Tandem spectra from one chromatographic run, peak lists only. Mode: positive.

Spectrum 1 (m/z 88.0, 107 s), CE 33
87.9   100 / 71.0   1

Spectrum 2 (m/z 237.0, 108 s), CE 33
220.1   100 / 219.2   11 / 218.2   9 / 163.1   8 / 105.9   7 / 159.0   5 / 205.0   2 / 191.1   2 / 190.0   2 / 177.1   2 / 193.2   2 / 201.0   1 / 204.1   1 / 176.1   1

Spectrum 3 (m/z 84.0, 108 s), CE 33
83.8   100 / 83.0   2

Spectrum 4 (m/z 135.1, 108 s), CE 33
88.9   100 / 135.1   21 / 107.0   2 / 88.1   2 / 116.9   1

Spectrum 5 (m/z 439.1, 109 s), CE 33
220.1   100 / 174.0   11

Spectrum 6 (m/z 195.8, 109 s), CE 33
163.9   100 / 162.9   16 / 178.0   8 / 177.0   8 / 181.6   6 / 186.2   5 / 179.0   4 / 133.9   2 / 149.1   1 / 167.1   1 / 135.1   1 / 132.9   1 / 152.2   1 / 89.0   1

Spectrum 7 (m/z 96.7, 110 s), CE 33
96.9   100 / 68.9   1 / 54.9   1

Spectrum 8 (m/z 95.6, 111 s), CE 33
94.9   100 / 95.8   94

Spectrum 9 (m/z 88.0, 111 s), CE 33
87.9   100 / 87.0   5

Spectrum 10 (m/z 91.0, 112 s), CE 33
91.0   100 / 61.9   4

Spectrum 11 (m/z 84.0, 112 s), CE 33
83.9   100

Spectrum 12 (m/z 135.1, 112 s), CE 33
89.1   100 / 135.0   23 / 88.1   3 / 106.8   3 / 117.1   2

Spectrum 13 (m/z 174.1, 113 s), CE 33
128.0   100 / 127.1   56 / 126.1   11 / 157.2   5 / 156.1   5 / 155.1   2 / 125.3   1

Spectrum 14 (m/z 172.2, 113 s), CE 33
126.0   100 / 127.0   99 / 125.0   37 / 155.1   6 / 156.1   5 / 124.0   4 / 154.1   4 / 153.1   1

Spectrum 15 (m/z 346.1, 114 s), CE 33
174.1   100 / 172.1   93 / 173.1   88 / 127.0   6 / 126.1   5 / 128.0   5 / 175.2   3

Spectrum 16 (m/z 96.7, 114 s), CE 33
96.9   100 / 68.9   1 / 54.9   1

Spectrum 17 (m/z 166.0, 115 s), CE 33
119.9   100 / 148.9   4

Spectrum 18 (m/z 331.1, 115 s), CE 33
166.0   100 / 120.0   8

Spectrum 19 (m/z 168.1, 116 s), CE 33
121.0   100 / 120.1   23 / 150.1   5 / 122.0   4

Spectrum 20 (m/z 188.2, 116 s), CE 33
171.0   100 / 170.1   72 / 155.0   58 / 168.9   36 / 88.0   33 / 155.9   32 / 104.8   31 / 172.9   10 / 142.2   8 / 152.1   8 / 159.1   7 / 140.9   7 / 145.1   7 / 153.1   6

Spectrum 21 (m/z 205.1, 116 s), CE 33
188.0   100 / 187.0   16 / 186.1   6 / 170.1   4 / 149.0   1 / 122.0   1 / 169.0   1

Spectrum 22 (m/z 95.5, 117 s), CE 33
95.8   100 / 67.0   1 / 62.9   1

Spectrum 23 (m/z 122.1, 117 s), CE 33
104.9   100 / 122.0   42

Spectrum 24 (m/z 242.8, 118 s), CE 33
122.0   100 / 104.9   4

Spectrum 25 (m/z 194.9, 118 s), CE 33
122.0   100 / 161.8   33 / 177.0   29 / 163.1   25 / 105.0   20 / 176.0   15 / 135.1   9 / 167.0   7 / 134.0   6 / 149.2   6 / 148.2   5 / 178.2   5 / 133.0   4 / 166.1   4

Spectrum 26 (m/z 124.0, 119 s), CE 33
105.9   100 / 104.9   5 / 106.9   3 / 124.0   2

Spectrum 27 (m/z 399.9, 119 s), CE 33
122.0   100 / 279.1   33 / 148.9   3 / 204.9   3

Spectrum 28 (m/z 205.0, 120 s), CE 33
122.1   100 / 187.1   93 / 186.1   46 / 169.9   27 / 169.0   9 / 188.0   8 / 149.0   6 / 174.1   2 / 159.1   2 / 172.0   2 / 177.2   1 / 176.0   1 / 168.1   1 / 108.9   1

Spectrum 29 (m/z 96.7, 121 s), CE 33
96.9   100 / 69.1   1

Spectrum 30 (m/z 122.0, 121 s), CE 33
104.9   100 / 122.0   30

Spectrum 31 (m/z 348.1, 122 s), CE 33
169.0   100 / 331.1   29 / 180.1   10 / 330.5   9 / 313.1   6 / 329.2   4 / 125.0   2

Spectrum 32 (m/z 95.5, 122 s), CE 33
95.9   100 / 66.9   1

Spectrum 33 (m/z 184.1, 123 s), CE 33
167.0   100 / 124.0   19 / 168.1   4 / 165.0   2 / 104.9   1 / 139.1   1

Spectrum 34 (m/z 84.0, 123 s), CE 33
83.9   100

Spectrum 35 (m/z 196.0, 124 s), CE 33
163.9   100 / 163.0   9 / 178.1   5 / 181.7   4 / 177.1   3 / 179.1   3 / 122.0   2 / 120.9   2 / 133.0   1

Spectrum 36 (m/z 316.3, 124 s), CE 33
216.1   100 / 176.0   12 / 217.3   9 / 260.2   4 / 184.2   3 / 159.0   3

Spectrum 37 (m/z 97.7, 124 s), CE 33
97.9   100 / 69.0   3 / 54.9   1 / 70.0   1

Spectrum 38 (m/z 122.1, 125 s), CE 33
104.9   100 / 121.9   26

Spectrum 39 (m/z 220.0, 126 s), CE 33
202.1   100 / 90.0   35 / 184.0   24 / 115.9   5 / 174.1   4 / 71.9   2 / 203.2   1

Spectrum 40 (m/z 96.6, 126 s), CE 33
96.9   100 / 69.0   1

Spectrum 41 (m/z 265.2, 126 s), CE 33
248.1   100 / 177.0   75 / 206.0   23 / 113.9   15 / 249.2   12 / 115.0   11 / 152.1   8 / 178.0   7 / 89.0   6 / 207.2   3 / 97.9   3 / 223.2   1

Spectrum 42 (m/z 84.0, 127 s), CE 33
83.9   100

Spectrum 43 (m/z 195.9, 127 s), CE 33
163.8   100 / 178.0   6 / 181.7   5 / 177.1   3 / 178.9   2 / 167.1   2 / 122.0   1

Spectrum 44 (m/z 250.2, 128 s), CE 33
83.9   100 / 81.9   3 / 85.0   1

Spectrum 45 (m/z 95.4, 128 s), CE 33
95.8   100 / 93.8   2

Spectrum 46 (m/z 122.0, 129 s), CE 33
104.9   100 / 122.0   30

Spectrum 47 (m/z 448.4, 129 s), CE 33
259.2   100 / 301.2   77 / 430.3   63 / 406.4   50 / 319.3   38 / 284.1   37 / 302.2   28 / 431.3   26 / 260.3   15 / 407.4   12 / 277.2   11 / 388.3   9 / 285.2   7 / 413.3   5

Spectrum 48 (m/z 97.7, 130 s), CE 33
97.9   100 / 54.9   2 / 68.9   2

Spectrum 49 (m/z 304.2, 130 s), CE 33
287.0   100 / 286.3   22 / 199.0   18 / 285.5   3 / 111.1   2 / 121.8   1 / 257.1   1

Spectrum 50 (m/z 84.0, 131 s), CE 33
83.8   100 / 54.9   1

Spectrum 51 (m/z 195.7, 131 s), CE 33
164.0   100 / 163.2   22 / 178.0   9 / 181.7   6 / 177.0   5 / 179.1   2 / 122.0   1 / 135.0   1

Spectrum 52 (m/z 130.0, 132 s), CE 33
83.9   100 / 129.9   29 / 111.1   2 / 112.0   2

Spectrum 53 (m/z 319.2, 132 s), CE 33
277.3   100 / 284.2   52 / 302.2   47 / 301.2   19 / 278.2   14 / 285.1   8 / 303.2   7 / 259.2   2 / 234.2   2

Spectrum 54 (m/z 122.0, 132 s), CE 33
104.9   100 / 122.0   27

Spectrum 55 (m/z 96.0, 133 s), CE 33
95.9   100 / 94.9   95

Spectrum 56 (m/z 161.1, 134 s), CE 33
144.0   100

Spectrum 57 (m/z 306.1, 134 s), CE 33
129.9   100 / 220.1   96 / 201.9   55 / 288.0   47 / 174.0   13 / 161.0   4 / 289.1   3 / 221.1   3 / 130.8   2 / 203.0   1 / 243.9   1 / 243.2   1 / 270.0   1

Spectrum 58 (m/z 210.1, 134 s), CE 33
192.1   100 / 193.2   42 / 191.2   28

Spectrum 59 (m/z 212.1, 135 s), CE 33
193.2   100 / 194.1   55 / 192.1   29 / 195.1   6

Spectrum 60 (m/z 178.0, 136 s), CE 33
177.9   100 / 159.9   63 / 161.1   7 / 150.0   6 / 146.0   3 / 149.1   3 / 163.8   1 / 88.1   1 / 132.0   1 / 162.2   1

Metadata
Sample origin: Nicotiana tabacum
Method: LC-MS positive ion mode, Thermo LTQ
Strain: White Burley
Material: leaf
Title: M-CMV infected Nicotiana tabacum
